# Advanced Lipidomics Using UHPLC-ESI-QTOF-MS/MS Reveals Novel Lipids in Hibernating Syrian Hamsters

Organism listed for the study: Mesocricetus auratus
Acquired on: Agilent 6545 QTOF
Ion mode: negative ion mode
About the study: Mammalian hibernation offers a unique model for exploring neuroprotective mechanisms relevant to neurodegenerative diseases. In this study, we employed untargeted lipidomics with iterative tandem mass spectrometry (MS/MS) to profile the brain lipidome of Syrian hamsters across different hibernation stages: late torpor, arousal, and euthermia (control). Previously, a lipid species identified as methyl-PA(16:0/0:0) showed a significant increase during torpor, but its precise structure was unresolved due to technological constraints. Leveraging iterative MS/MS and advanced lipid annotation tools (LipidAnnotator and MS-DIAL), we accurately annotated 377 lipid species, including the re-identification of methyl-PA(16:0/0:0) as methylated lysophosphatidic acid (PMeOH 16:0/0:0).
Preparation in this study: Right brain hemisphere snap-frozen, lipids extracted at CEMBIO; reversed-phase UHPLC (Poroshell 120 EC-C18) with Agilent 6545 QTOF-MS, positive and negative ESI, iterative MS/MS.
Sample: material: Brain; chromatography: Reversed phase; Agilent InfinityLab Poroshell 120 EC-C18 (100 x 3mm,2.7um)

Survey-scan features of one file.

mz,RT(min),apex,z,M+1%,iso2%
1662.174,9.44,8.0e2,-,-,-
856.539,9.44,6.5e2,1,47,-
1581.172,9.44,6.4e2,-,-,-
167.975,9.44,5.7e2,-,-,-
621.473,9.45,2.4e3,-,-,-
1066.605,9.45,6.9e2,-,-,-
766.538,9.47,2.4e3,1,36,-
858.548,9.47,6.8e2,-,-,-
185.081,9.47,5.3e2,-,-,-
673.479,9.47,4.6e2,-,-,-
958.551,9.47,4.3e2,-,-,-
756.487,9.48,9.1e2,-,-,-
860.472,9.48,6.0e2,-,-,-
1064.599,9.50,2.7e3,1,59,-
922.575,9.50,1.2e3,1,54,-
941.471,9.51,6.5e2,1,58,-
837.487,9.51,6.4e2,1,56,-
859.468,9.53,1.2e3,-,-,-
1146.602,9.53,1.1e3,1,56,-
1004.578,9.53,6.1e2,1,57,-
512.352,9.53,5.5e2,-,-,-
814.560,9.54,1.3e3,-,-,-
171.138,9.54,5.8e2,-,-,-
620.525,9.56,9.3e2,1,52,-
174.953,9.57,4.8e2,-,-,-
1551.117,9.59,4.9e2,-,-,-
760.526,9.59,4.6e2,-,-,-
628.549,9.60,4.4e2,-,-,-
893.532,9.62,5.4e2,1,78,-
875.523,9.62,5.1e2,-,-,-
954.544,9.63,2.7e3,1,53,24
1036.547,9.63,1.3e3,1,52,-
898.535,9.63,9.3e2,1,42,-
804.621,9.63,8.4e2,1,76,-
1118.550,9.63,5.1e2,1,73,-
278.187,9.63,5.0e2,-,-,-
1042.606,9.63,4.5e2,-,-,-
744.598,9.65,2.3e3,1,43,21
780.575,9.65,1.1e3,1,53,52
666.297,9.65,5.8e2,-,-,-
410.280,9.66,1.2e3,-,-,-
810.605,9.66,7.0e2,-,-,-
681.530,9.66,4.3e2,-,-,-
960.605,9.68,1.8e3,1,55,27
305.214,9.68,1.6e3,1,20,-
469.301,9.68,1.1e3,-,-,-
830.614,9.68,7.0e2,1,79,-
294.179,9.68,4.5e2,-,-,-
309.172,9.68,4.4e2,-,-,-
242.176,9.68,4.3e2,-,-,-
845.609,9.69,3.0e3,1,31,-
807.594,9.69,1.3e3,1,52,-
171.066,9.69,9.1e2,-,-,-
312.172,9.69,6.9e2,-,-,-
974.531,9.69,5.6e2,-,-,-
986.620,9.71,3.7e3,1,58,19
277.184,9.71,2.3e3,-,-,-
291.199,9.71,1.6e3,1,20,-
1008.607,9.71,1.3e3,1,51,-
1068.623,9.71,9.2e2,1,66,-
711.532,9.71,8.8e2,1,48,-
881.532,9.71,8.1e2,-,-,-
1091.609,9.71,5.0e2,-,-,-
824.521,9.71,4.8e2,-,-,-
836.541,9.71,4.7e2,-,-,-
1044.534,9.71,4.6e2,-,-,-
598.540,9.72,3.3e3,1,40,14
799.529,9.72,1.6e3,-,-,-
926.599,9.72,1.6e3,1,66,22
689.512,9.72,1.3e3,1,67,-
439.378,9.72,5.9e2,-,-,-
523.451,9.72,5.9e2,-,-,-
297.279,9.72,4.9e2,-,-,-
293.176,9.74,1.9e3,-,-,-
299.258,9.74,5.3e2,-,-,-
145.050,9.74,4.4e2,-,-,-
1090.609,9.75,8.9e2,-,-,-
529.462,9.75,8.8e2,-,-,-
951.611,9.75,5.8e2,-,-,-
798.525,9.77,3.7e3,-,-,-
880.529,9.77,1.8e3,-,-,-
765.543,9.77,1.3e3,-,-,-
121.029,9.77,8.2e2,-,-,-
962.532,9.77,8.1e2,1,56,-
800.530,9.79,5.9e2,-,-,-
950.608,9.80,8.9e2,-,-,-
868.606,9.82,3.4e3,1,56,19
127.054,9.82,1.2e3,-,-,-
368.361,9.82,4.8e2,-,-,-
365.267,9.82,4.3e2,-,-,-
152.992,9.83,3.1e3,-,-,-
110.007,9.83,6.1e2,-,-,-
172.998,9.85,5.8e2,-,-,-
158.938,9.85,5.5e2,-,-,-
89.024,9.87,6.2e2,-,-,-
876.621,9.89,7.0e2,-,-,-
394.316,9.89,4.7e2,-,-,-
337.235,9.89,4.6e2,-,-,-
756.598,9.90,1.7e3,1,47,-
816.618,9.90,6.9e2,1,54,-
124.967,9.90,5.0e2,-,-,-
79.965,9.90,4.6e2,-,-,-
519.282,9.92,6.2e2,-,-,-
955.632,9.92,5.0e2,-,-,-
595.541,9.94,1.5e3,1,51,-
806.590,9.94,1.1e3,-,-,-
873.631,9.94,1.1e3,-,-,-
792.573,9.94,8.7e2,1,57,-
174.953,9.94,5.6e2,-,-,-
151.995,9.96,1.7e3,-,-,-
87.045,9.96,1.0e3,-,-,-
116.928,9.98,1.2e3,-,-,-
80.963,9.98,5.3e2,-,-,-
180.940,9.98,5.2e2,-,-,-
170.833,9.98,4.3e2,-,-,-
160.934,9.98,4.3e2,-,-,-
352.999,9.99,5.6e2,-,-,-
228.938,9.99,5.3e2,-,-,-
874.634,9.99,4.3e2,-,-,-
824.549,10.01,2.5e3,-,-,-
517.298,10.01,6.7e2,-,-,-
773.578,10.03,6.6e2,-,-,-
157.122,10.03,5.6e2,-,-,-
96.960,10.03,4.9e2,-,-,-
988.546,10.03,4.8e2,-,-,-
194.081,10.04,4.5e2,-,-,-
823.560,10.06,3.3e3,-,-,-
825.550,10.06,1.3e3,1,31,-
797.530,10.06,1.2e3,-,-,-
906.544,10.06,9.4e2,1,59,-
102.932,10.06,4.3e2,-,-,-
744.544,10.08,1.3e3,-,-,-
521.368,10.08,4.4e2,-,-,-
874.535,10.09,7.6e2,-,-,-
120.039,10.09,6.5e2,-,-,-
930.544,10.11,2.6e3,1,56,19
550.520,10.11,9.7e2,-,-,-
312.170,10.11,6.7e2,-,-,-
468.281,10.12,1.9e3,-,-,-
586.496,10.12,9.7e2,1,52,42
664.513,10.12,9.3e2,1,56,-
1094.549,10.12,7.2e2,1,54,-
636.537,10.12,6.9e2,-,-,-
770.614,10.12,6.2e2,-,-,-
666.297,10.12,5.6e2,-,-,-
824.497,10.12,4.4e2,-,-,-
613.515,10.14,2.9e3,1,40,-
451.328,10.14,6.2e2,-,-,-
242.175,10.14,5.6e2,-,-,-
1012.548,10.15,1.3e3,1,49,-
756.553,10.15,6.5e2,1,77,-
944.611,10.15,6.3e2,-,-,-
851.522,10.15,6.1e2,-,-,-
299.258,10.15,5.0e2,-,-,-
904.617,10.17,1.9e3,1,51,20
213.058,10.17,7.2e2,-,-,-
644.314,10.17,4.8e2,-,-,-
973.629,10.17,4.5e2,-,-,-
849.568,10.19,2.5e3,1,44,20
794.613,10.19,9.3e2,-,-,-
1074.610,10.19,6.2e2,1,60,-
996.617,10.19,5.1e2,-,-,-
1134.632,10.19,4.3e2,1,86,-
814.620,10.20,2.8e3,1,44,17
1052.629,10.20,1.3e3,1,58,-
813.622,10.20,6.6e2,-,-,-
341.269,10.20,5.1e2,-,-,-
860.555,10.20,4.6e2,1,74,-
741.542,10.21,2.4e3,-,-,-
764.580,10.21,2.2e3,1,41,-
842.597,10.21,1.4e3,1,40,-
352.998,10.21,5.4e2,-,-,-
126.058,10.21,4.4e2,-,-,-
127.076,10.23,5.1e2,-,-,-
728.604,10.25,2.1e3,1,44,-
580.530,10.25,8.6e2,-,-,-
782.569,10.25,8.1e2,1,53,-
803.628,10.25,7.7e2,1,63,-
102.964,10.25,6.9e2,-,-,-
643.525,10.25,6.3e2,-,-,-
870.626,10.27,7.2e2,1,64,-
253.217,10.27,4.4e2,-,-,-
640.552,10.28,5.1e2,-,-,-
627.531,10.28,4.8e2,-,-,-
232.170,10.28,4.3e2,-,-,-
185.154,10.30,5.1e2,-,-,-
624.556,10.32,1.4e3,1,40,-
123.969,10.32,5.3e2,-,-,-
469.027,10.33,1.2e3,-,-,-
111.004,10.33,1.0e3,-,-,-
770.569,10.33,6.6e2,1,70,-
806.591,10.35,1.4e3,1,49,-
776.580,10.35,1.1e3,1,42,-
182.970,10.35,6.3e2,-,-,-
168.972,10.37,2.2e3,-,-,-
715.973,10.37,1.0e3,-,-,-
101.060,10.37,5.2e2,-,-,-
696.548,10.37,4.3e2,-,-,-
146.967,10.40,7.7e2,-,-,-
199.170,10.40,5.0e2,-,-,-
